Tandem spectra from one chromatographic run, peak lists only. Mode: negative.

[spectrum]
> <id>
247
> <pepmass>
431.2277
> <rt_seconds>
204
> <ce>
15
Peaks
85.0306  37
113.0273  29
153.0913  39
161.0250  30
187.1339  63
257.0437  51
363.1656  999
364.1687  209
365.1693  37
431.2295  575

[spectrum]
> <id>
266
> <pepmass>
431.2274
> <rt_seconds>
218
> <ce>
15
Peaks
85.0290  53
113.0250  50
165.0381  18
167.0542  280
168.0560  37
169.0498  30
226.0153  18
296.0951  42
387.2041  37
431.2281  999

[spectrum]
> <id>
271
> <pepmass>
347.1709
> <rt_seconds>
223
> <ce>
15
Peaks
85.0271  107
148.9200  124
172.0767  112
197.0737  120
221.1211  107
261.0924  112
285.1281  95
287.1569  132
301.1227  120
347.1689  999

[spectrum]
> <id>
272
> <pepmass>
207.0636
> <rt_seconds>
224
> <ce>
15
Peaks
69.9869  174
126.9964  267
138.9092  418
146.9665  253
159.0440  279
161.0564  999
162.0596  174
175.0404  337

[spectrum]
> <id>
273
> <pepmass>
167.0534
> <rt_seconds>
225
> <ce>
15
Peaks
122.0180  252
123.0273  450
124.0156  176
140.0509  999
142.0726  252

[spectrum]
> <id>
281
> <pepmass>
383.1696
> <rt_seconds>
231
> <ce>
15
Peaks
79.9584  45
96.9603  999
112.9841  48
116.9300  58
137.0970  47
166.0364  45
225.8673  61
259.1774  56
288.0618  39
347.7479  77

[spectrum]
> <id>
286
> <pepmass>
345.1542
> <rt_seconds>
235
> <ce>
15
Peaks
53.9437  132
80.9624  151
96.9691  123
131.0360  449
171.1400  118
176.9970  142
193.0676  114
199.0750  241
237.1431  213
345.1522  999

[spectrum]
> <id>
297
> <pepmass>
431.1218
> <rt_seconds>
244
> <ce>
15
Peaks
85.0275  381
105.9394  408
173.0444  500
174.9563  447
204.0674  736
241.9636  512
255.1687  618
256.1648  447
345.1343  381
385.1711  999

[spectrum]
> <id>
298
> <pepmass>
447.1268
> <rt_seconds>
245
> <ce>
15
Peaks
165.9361  819
174.9547  623
257.8279  473
271.0614  759
335.1355  330
378.1948  428
381.0330  300
401.1807  999
430.7976  390
447.1229  716

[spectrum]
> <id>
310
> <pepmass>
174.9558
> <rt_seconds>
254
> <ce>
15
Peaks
73.9156  999
86.0255  487
113.1354  463
142.8941  609
151.1721  366
173.0629  414

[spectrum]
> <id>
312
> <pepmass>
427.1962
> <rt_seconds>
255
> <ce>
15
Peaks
113.0252  123
165.8733  121
185.1179  109
204.0271  85
261.8488  107
281.7957  118
293.9276  102
341.0663  114
412.8295  88
427.1974  999

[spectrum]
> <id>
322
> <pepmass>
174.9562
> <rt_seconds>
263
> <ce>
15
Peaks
118.9693  999

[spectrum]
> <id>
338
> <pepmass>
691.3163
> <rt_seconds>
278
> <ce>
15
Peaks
113.0243  14
345.1548  999
346.1581  155
347.1624  24
514.2832  10

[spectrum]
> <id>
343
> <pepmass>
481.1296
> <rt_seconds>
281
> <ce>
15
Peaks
250.1214  329
315.0153  324
330.0363  221
345.1553  930
346.1559  328
347.1703  999
373.0556  509
403.1009  302
413.1400  299
415.1596  289

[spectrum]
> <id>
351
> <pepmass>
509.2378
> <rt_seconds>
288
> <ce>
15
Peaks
59.0137  38
233.1592  47
288.8482  45
333.2052  999
334.2109  194
373.1146  56
442.7204  33
446.7514  31
450.1681  33
509.2343  69

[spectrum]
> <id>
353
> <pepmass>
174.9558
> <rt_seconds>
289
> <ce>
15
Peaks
51.0151  666
79.8938  999
102.9713  515
159.8898  575

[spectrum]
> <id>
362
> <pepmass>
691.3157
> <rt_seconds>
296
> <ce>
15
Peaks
190.9278  409
196.7959  999
238.0206  394
333.9441  696
336.0685  363
345.1605  833
418.0966  530
547.2455  454
623.0185  379
656.8217  409

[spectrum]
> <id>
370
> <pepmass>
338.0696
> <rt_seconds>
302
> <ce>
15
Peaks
146.0390  85
159.0449  110
160.0504  43
187.0453  41
216.1008  65
216.1069  63
227.8679  60
258.1145  999
259.1152  117
280.7725  56

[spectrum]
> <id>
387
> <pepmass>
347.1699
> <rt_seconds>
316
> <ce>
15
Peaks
85.9063  105
113.0224  87
135.0470  101
169.1221  202
209.0762  124
214.0047  110
214.8254  87
221.0787  110
237.0445  82
347.1714  999

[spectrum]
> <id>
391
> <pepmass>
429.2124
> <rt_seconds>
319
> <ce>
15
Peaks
147.8958  116
185.1175  99
189.9856  90
251.1079  71
259.1282  80
262.9616  80
301.0767  80
360.2374  95
387.2676  114
429.2114  999

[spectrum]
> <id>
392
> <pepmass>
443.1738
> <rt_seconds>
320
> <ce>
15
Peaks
130.9664  77
150.9140  85
174.9546  67
194.9028  69
201.1514  41
271.1901  72
329.8697  80
331.8605  52
400.9328  54
443.1752  999

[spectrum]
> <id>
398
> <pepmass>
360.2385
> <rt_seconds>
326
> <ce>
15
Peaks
149.9111  977
196.8611  866
207.9300  688
211.0408  511
226.8601  577
227.1065  533
265.1420  533
301.1624  999
317.0073  488
317.1345  511

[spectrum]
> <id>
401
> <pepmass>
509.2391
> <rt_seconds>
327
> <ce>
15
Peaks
157.0171  37
175.0233  69
175.0287  32
240.9348  31
306.8219  32
333.2058  999
334.2113  346
335.2114  38
373.8419  37
509.2380  131

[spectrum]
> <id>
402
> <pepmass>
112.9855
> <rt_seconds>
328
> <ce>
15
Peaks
72.1340  547
98.9438  785
99.9263  999

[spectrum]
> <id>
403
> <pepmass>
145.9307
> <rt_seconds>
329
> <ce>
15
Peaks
145.9018  999

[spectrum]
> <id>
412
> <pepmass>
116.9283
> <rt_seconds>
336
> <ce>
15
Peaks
99.9262  999
101.1265  256

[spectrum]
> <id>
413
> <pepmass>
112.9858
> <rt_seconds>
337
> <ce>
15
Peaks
104.6022  999

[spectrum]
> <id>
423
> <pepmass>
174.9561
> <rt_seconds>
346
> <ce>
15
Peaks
57.9228  999
135.0470  477
146.9613  500
157.2184  386

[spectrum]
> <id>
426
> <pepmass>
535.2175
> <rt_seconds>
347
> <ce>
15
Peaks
71.0509  70
85.0287  66
113.0229  70
150.0649  57
165.0931  51
243.1379  63
316.8694  54
325.1851  64
471.1907  58
535.2161  999

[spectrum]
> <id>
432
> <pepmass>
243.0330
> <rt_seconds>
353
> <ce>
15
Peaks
148.0529  999
149.0561  150
150.8951  57
157.0654  122
163.0794  57
164.0816  79
166.8857  65
184.1425  82
185.1189  99
208.8676  85

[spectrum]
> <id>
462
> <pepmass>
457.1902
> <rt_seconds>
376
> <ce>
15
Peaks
85.0293  216
113.0237  171
177.1300  167
213.1509  218
239.1291  227
283.1194  212
390.1924  100
411.0983  148
411.2030  106
457.1905  999

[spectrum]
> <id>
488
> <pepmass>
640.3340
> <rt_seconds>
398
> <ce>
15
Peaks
85.0287  517
185.9598  363
229.0554  370
485.7600  509
519.8688  509
552.8432  347
568.8408  347
605.3067  471
640.3261  999
640.3393  930

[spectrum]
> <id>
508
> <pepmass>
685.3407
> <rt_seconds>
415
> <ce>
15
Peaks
75.0077  12
85.0296  12
271.1554  19
317.1593  14
331.1769  532
332.1807  137
333.1831  13
399.1640  18
500.2873  17
685.3425  999

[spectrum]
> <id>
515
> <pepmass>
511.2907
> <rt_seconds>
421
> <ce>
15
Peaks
85.0291  6
113.0263  7
157.0155  9
245.1174  6
318.2558  7
333.2453  9
446.2977  6
469.2213  8
493.2841  8
511.2911  999

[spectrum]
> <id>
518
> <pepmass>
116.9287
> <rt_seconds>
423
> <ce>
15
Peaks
79.0340  221
99.9267  999
116.9294  256

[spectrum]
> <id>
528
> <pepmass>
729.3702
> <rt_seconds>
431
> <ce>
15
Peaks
391.2887  465
392.2950  502
411.3408  326
509.2870  410
510.2835  829
532.2642  999
546.9464  425
577.2706  862
616.3454  336
674.9986  406

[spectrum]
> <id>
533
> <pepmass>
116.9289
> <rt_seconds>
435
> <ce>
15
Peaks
99.9252  999
100.9265  425
116.9308  225

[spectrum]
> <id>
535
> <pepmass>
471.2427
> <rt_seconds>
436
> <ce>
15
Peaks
96.9604  60
471.2425  999

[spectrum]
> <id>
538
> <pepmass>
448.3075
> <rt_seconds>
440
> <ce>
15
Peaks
50.9356  999
131.0351  777
305.1475  648
316.3887  537
351.1733  703
353.1664  592
354.2480  684
402.0514  759
402.3001  833
402.8992  629

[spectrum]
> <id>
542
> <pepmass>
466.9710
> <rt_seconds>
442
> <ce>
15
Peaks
85.0289  673
96.9599  999
113.0249  890
174.0903  630
239.8366  912
291.1946  717
293.2102  667
293.2155  722
351.2186  999
421.1516  847

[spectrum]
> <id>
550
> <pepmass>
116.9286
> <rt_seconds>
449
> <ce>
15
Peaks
50.0594  122
51.0019  75
51.0268  86
97.0352  123
99.9261  999
100.9282  426
116.9267  660

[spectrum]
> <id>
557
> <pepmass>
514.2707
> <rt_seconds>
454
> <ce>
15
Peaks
96.9615  34
174.9556  27
389.3240  108
390.3268  31
432.3105  273
433.3147  999
434.3179  401
435.3151  92
514.2635  489
514.2747  362

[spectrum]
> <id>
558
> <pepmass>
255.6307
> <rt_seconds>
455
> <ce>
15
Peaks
56.9405  320
112.1063  819
116.9266  799
117.9279  679
137.0218  339
167.8586  999
169.8061  340
224.0598  859

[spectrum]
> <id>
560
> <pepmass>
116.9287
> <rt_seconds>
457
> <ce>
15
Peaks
66.0656  170
89.8842  207
99.9257  599
100.9270  644
101.0763  133
101.8698  155
116.9273  999

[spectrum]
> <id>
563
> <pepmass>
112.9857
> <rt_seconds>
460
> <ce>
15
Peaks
61.1535  79
90.2755  48
99.9260  999
100.1624  51

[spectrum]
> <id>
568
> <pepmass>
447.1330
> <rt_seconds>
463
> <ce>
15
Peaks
223.0405  438
241.7879  245
245.8938  254
276.2345  272
286.8755  263
345.7889  245
380.2384  289
405.0714  272
429.2156  237
447.1336  999

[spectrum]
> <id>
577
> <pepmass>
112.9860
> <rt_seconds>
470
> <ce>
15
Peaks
99.9253  999

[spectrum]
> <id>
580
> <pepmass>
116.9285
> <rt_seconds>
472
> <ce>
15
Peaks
79.9525  152
86.0881  152
99.9255  992
107.8470  172
112.9317  195
116.9278  999

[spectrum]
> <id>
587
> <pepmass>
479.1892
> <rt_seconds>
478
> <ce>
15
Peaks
99.9269  350
113.0239  999
162.0214  285
206.9004  389
235.1719  545
305.1227  350
307.1768  311
344.8033  441
400.9935  376
416.3200  454

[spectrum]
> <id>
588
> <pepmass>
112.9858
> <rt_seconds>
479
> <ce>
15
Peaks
52.1118  82
99.9263  999

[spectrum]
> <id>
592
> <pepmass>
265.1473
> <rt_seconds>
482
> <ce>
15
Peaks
96.9597  999
109.0170  151
127.9139  113
141.0923  113
179.8903  92
180.0300  167
209.9615  108
215.1818  119
225.1804  200
265.1454  917

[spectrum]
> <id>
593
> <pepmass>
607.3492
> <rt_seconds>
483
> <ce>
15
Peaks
112.9866  999
226.9514  312
244.9105  400
283.7954  362
306.9200  275
334.8315  237
429.6583  250
432.3189  275
521.1496  287
589.1788  275

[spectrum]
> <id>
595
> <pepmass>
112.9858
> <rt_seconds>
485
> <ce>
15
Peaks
58.9516  322
78.0666  63
91.8589  55
99.9256  999

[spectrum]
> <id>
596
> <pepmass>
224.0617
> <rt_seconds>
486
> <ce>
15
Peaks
96.9601  999
137.0434  189

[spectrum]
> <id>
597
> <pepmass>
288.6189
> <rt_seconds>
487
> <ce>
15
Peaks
88.1112  594
96.9597  535
106.9816  999
138.9091  594
209.8576  702
211.0363  621

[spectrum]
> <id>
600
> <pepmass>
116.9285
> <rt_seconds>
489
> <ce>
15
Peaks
56.9100  182
63.0228  89
74.9512  72
91.0129  81
99.9263  999
102.1033  59
102.9323  76
116.9260  172
116.9312  431

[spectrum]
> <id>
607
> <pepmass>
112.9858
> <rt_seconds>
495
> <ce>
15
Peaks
99.9262  999
100.1160  130
100.9325  202

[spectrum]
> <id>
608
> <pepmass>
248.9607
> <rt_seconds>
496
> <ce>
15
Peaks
205.1585  703
208.8646  555
211.8734  999

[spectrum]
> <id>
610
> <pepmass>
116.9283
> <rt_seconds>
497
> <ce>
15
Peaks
55.9982  86
67.0992  104
96.9962  68
99.9254  999
100.9272  77
101.9244  136
104.9295  122
116.9278  407

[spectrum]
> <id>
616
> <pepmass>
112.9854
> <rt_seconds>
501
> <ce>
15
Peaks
71.5437  80
99.9265  999

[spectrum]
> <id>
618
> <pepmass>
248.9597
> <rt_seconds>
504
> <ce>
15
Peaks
62.4688  685
87.4333  545
96.9619  454
176.9941  454
184.9975  999

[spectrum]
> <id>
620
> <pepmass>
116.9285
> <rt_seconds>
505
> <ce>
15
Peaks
54.9919  151
66.9304  215
83.8912  126
99.9262  999
100.9254  116
110.9112  79
116.9289  614

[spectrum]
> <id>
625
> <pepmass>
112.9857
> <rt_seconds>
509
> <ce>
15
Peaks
53.9018  165
83.8699  300
97.9300  107
99.9259  999
100.1107  150

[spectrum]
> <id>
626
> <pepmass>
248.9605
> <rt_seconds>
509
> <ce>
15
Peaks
62.9685  405
75.0596  378
112.9415  748
122.8925  405
143.8955  405
159.8947  999
166.8615  378
207.1773  486
234.9402  378

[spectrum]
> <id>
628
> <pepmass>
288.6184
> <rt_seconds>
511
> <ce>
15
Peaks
95.9527  999
205.1591  394
207.7674  473
224.0525  552

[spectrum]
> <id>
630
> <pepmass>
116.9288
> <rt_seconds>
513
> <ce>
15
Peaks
93.8824  303
99.9249  999
100.9260  200
101.9275  103
102.1242  165
116.9294  696

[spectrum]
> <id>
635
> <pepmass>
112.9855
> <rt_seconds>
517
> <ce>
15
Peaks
62.9709  169
65.0144  123
84.9266  212
85.0956  315
95.9238  110
99.9262  999

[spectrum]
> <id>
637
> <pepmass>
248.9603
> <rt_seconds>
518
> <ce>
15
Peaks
56.4054  375
184.1452  999
216.8347  450

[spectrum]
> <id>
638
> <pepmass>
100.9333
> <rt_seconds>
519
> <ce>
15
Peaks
99.9263  999

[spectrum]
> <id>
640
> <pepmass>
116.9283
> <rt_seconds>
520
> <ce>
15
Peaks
72.0737  196
91.9417  130
99.9227  255
99.9268  999
100.9269  110
101.0853  115
101.9240  291
102.1188  90
111.0191  130
116.9291  85

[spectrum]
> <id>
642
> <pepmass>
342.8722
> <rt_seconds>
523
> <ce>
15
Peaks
102.9337  719
121.9068  559
158.9320  599
206.9005  659
208.8266  539
221.9836  679
241.0766  999
250.9662  480
275.8856  599
297.2426  485

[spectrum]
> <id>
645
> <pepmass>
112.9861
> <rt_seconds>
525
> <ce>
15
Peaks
60.9745  641
62.0722  987
62.0753  827
65.9955  488
80.9507  999
83.0352  919
99.9252  947
108.8548  557

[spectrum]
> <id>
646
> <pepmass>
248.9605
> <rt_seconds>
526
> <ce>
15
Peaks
87.9208  454
99.9271  999
156.8649  454
230.8369  545

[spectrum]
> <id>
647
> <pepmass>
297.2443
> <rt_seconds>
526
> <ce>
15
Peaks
96.9365  332
115.9163  146
139.9611  192
183.0118  420
197.0278  245
223.0989  157
256.7852  454
263.1279  166
277.9846  201
297.2420  999

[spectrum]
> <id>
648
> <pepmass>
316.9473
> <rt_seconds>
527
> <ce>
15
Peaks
51.9179  475
138.9083  344
188.8566  360
207.8373  262
226.8725  344
237.1489  753
274.1867  999

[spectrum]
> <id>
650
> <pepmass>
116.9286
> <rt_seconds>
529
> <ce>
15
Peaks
84.0362  140
90.0669  81
99.9259  999
100.9260  65
100.9328  183
101.9207  59
102.9501  84
108.9046  136
113.1462  335
116.9296  316

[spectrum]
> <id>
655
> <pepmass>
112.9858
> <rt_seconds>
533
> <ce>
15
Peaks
54.0494  99
54.0522  59
91.0188  94
92.8673  259
98.9713  77
99.9261  999

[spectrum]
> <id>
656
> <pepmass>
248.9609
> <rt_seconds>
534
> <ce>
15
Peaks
125.9309  444
204.9503  533
210.0552  999

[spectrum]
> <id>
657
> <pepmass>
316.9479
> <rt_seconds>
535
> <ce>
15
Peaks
112.9578  500
166.8668  999
178.8568  566
183.0316  593
206.8976  500
212.1203  599
220.0884  500

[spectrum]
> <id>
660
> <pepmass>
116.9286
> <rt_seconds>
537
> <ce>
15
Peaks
62.9009  62
77.9448  70
99.9254  999
100.9260  187
104.9548  70
115.0938  178
116.9259  68
116.9308  473

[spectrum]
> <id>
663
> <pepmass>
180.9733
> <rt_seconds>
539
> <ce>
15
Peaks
99.9269  999

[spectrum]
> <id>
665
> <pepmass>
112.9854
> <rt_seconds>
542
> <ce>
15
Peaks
52.9595  65
57.9837  94
68.0371  65
74.0812  58
89.9520  75
99.1118  163
99.9254  999
99.9489  61
100.1259  54
108.9147  95

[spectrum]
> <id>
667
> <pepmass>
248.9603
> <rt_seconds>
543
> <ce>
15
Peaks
116.9265  999
135.9388  820
235.1184  642

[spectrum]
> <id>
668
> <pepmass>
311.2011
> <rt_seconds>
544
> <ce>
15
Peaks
100.9347  182
112.9347  217
116.9305  318
183.0110  999
184.0098  118
184.0220  176
185.0066  159
189.8518  167
208.8675  123
311.2016  212

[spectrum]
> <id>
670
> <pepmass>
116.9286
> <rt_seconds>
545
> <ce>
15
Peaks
54.9108  173
58.9712  113
65.9830  183
68.0095  113
79.9505  127
99.9246  999
100.9260  204
101.1238  109
108.0636  127
116.9296  479

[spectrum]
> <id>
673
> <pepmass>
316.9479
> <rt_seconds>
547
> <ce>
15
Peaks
117.1294  999
136.9111  410
138.9065  571
146.9471  696
173.1566  357
197.8528  589
200.8483  392
224.8787  410
247.0976  767
256.1098  392

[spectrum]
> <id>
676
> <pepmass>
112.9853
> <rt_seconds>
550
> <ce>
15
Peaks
51.7202  395
97.9335  246
99.9257  999

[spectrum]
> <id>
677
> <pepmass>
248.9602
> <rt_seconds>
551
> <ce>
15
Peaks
146.0250  428
171.0314  673
173.8650  530
230.8379  632
232.8335  469
234.8283  387
235.1172  999

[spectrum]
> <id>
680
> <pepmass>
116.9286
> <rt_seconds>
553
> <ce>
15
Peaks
54.0377  81
71.8955  75
74.0909  64
87.0186  90
99.9263  999
99.9486  99
112.9834  132
115.1359  111
116.9261  85
116.9296  215

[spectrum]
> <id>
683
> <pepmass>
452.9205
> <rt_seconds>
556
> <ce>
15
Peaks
112.9863  833
127.0529  469
138.9116  484
155.1093  999
250.9415  454
281.0630  620
287.8020  454
297.2427  379
391.2310  560
409.2476  605

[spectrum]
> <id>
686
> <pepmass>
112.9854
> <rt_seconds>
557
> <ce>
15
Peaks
97.9318  333
99.9255  999
100.0848  199
100.0910  397
102.9589  290

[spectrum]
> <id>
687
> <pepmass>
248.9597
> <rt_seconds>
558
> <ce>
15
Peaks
138.0319  952
145.0514  492
159.8897  418
159.8931  999
207.0673  788
210.0832  690

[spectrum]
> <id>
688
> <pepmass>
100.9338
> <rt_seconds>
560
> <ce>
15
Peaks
99.9246  999

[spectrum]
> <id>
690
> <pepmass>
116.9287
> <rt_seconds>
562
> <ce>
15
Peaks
54.0546  194
84.8989  122
93.9038  338
99.9258  999
100.9253  597
101.9245  115
108.9043  101
116.9282  611

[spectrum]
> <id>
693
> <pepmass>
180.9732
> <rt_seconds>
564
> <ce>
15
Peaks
99.9272  999

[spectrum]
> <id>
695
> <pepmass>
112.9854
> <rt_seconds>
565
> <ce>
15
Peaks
67.0170  209
76.9458  95
91.9478  120
98.9090  150
99.9261  999
102.9505  190
107.1217  209
110.8610  114
110.9343  133

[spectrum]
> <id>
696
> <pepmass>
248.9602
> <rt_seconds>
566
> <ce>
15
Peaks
52.8950  841
65.9167  535
116.9267  606
137.0984  571
193.0861  999
234.1151  500

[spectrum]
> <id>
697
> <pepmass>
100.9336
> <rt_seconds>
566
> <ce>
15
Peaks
55.6496  109
65.5160  999
100.9334  338

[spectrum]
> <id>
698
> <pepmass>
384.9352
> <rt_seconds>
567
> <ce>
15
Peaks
112.9856  934
117.9279  608
138.9108  999
140.9625  934
157.0864  695
178.0514  586
200.8574  912
204.8992  869
314.1037  673
326.1358  586

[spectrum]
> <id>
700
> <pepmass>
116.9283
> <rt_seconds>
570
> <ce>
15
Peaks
69.0779  55
69.9094  33
89.9949  39
90.9992  39
99.9255  999
100.9259  287
101.9234  183
116.9293  201

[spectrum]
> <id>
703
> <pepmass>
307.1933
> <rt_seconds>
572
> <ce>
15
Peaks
96.9594  321
115.9221  97
178.0510  81
183.0148  162
199.1685  95
201.1765  67
234.7468  67
238.8322  272
239.8344  208
307.1951  999

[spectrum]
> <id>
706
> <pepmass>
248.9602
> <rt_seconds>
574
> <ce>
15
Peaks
107.0267  294
116.9280  377
176.9338  540
182.0434  229
208.0995  999
223.0410  246

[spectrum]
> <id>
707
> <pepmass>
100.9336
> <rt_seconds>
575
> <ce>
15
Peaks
54.1411  999

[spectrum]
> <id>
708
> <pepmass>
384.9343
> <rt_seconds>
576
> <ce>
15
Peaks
93.9218  442
101.9328  471
112.9852  614
116.9304  571
136.8937  314
162.9075  471
199.8500  999
221.0851  557
311.1321  342
339.1960  856

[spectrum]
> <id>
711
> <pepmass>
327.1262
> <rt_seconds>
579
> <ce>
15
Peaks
97.9307  215
99.9253  355
100.9323  999
116.9272  572
178.0227  245
183.0134  309
276.0666  254
299.2553  248
300.2653  272
309.8030  291

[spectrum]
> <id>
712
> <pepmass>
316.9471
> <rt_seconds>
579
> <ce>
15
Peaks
97.9307  266
112.9878  999
116.9280  486
184.9144  183
195.8398  156
196.0774  219
199.8515  257
206.8996  376
214.8392  183
225.2244  183

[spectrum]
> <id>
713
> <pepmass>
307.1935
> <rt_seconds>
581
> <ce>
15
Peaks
96.9608  368
115.9210  265
189.1301  188
199.1696  999
238.8362  474
239.8343  809
240.0425  362
265.0122  202
290.0165  314
307.1922  616

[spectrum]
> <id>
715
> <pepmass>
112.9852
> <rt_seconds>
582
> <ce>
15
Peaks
56.0196  294
73.0158  497
75.9000  426
79.0110  251
85.9837  203
99.9229  653
99.9264  999
103.0808  517
105.0163  233
106.8693  193

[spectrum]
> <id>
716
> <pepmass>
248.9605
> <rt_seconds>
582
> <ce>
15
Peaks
75.0538  999
116.9289  294
138.9132  627
172.9879  333
216.8344  705
232.8241  372

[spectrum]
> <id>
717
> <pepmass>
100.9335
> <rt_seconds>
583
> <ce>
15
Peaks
83.9329  666
100.9325  999

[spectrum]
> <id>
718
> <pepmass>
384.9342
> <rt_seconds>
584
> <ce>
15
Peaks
112.9862  999
116.9291  357
167.0321  185
191.8734  235
199.8515  421
206.8993  257
217.8908  193
221.8680  193
287.1442  185
320.8000  200

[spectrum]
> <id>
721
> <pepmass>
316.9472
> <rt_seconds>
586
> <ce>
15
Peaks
112.9856  999
114.9375  859
117.0983  640
181.1250  644
199.0668  741
238.8363  709
272.7927  741
277.0985  870
279.7846  870
292.0487  709

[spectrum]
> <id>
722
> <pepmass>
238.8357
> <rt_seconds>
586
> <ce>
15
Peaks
114.9334  77
115.9210  350
115.9253  123
116.9211  59
116.9255  178
133.1494  81
190.9410  144
197.0633  236
238.8372  999

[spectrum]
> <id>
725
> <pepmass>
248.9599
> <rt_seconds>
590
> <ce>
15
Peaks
73.8811  527
93.0505  490
117.1220  781
132.9689  999
174.9274  944
204.9335  472
223.1378  745
225.0755  472
229.0093  563
231.1722  581

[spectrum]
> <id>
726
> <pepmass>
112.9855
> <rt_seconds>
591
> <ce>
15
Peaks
97.9299  321
99.8809  225
99.9267  999

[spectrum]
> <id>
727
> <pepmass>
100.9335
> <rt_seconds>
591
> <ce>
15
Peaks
51.9374  830
62.0271  388
73.9998  322
83.9269  237
100.9329  999

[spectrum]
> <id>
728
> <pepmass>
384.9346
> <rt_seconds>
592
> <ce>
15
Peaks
112.9835  494
112.9877  473
116.9259  999
138.9068  698
144.9222  546
174.8855  412
206.8976  299
211.0309  299
213.1530  350
255.2319  299

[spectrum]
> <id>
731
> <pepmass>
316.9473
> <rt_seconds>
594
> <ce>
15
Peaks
79.0062  713
112.9847  597
113.9258  580
116.9261  390
116.9296  999
136.0382  462
138.9113  796
144.9212  365
148.8972  564
224.9474  415

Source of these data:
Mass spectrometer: Waters SYNAPT G2-S
